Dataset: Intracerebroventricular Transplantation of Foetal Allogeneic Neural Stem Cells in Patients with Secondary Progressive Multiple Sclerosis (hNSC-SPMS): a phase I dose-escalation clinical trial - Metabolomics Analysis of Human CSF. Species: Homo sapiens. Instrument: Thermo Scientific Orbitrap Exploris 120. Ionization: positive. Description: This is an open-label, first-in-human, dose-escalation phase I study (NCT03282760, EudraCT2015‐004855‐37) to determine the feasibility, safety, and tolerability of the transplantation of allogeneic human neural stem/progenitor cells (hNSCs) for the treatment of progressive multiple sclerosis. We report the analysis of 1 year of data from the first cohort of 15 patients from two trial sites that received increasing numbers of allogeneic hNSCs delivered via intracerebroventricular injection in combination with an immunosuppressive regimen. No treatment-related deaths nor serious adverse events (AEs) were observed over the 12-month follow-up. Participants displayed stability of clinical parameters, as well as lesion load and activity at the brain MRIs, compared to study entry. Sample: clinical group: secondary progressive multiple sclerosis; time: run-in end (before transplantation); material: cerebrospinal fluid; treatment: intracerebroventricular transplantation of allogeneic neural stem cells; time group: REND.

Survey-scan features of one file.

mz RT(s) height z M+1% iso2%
115.0173 277 6.3e4 - - -
109.5242 277 6.0e4 - - -
112.5196 278 6.4e4 - - -
90.5071 278 4.5e5 - - -
98.0160 278 7.9e4 - - -
87.5053 279 4.9e4 - - -
88.0043 279 4.7e4 - - -
71.0290 279 4.7e4 - - -
119.0294 280 9.4e4 - - -
98.0162 280 7.9e4 - - -
357.0670 281 5.4e4 - - -
243.1591 281 4.7e4 - - -
169.1223 281 4.7e4 - - -
181.9959 281 5.8e4 - - -
87.5056 282 5.5e4 - - -
127.9794 282 5.3e4 - - -
68.9935 282 4.6e5 - - -
119.0295 282 1.3e5 - - -
95.0857 282 5.5e4 - - -
90.5071 283 4.2e5 - - -
170.1175 283 4.6e4 - - -
87.5053 284 6.5e4 - - -
78.5000 284 4.9e4 - - -
99.5151 285 8.2e4 - - -
171.1015 285 4.8e4 - - -
143.9589 285 6.2e4 - - -
87.5054 286 5.4e4 - - -
78.5003 287 4.8e4 - - -
143.1067 287 4.7e4 - - -
98.0161 287 8.4e4 - - -
157.1223 287 4.8e4 - - -
90.5071 288 4.2e5 - - -
87.5055 288 5.8e4 - - -
143.9589 289 7.1e4 - - -
157.1223 290 4.8e4 - - -
119.0294 290 8.9e4 - - -
101.0600 291 5.7e4 - - -
169.9773 291 5.0e4 - - -
523.0977 291 4.8e4 - - -
119.0294 291 1.0e5 - - -
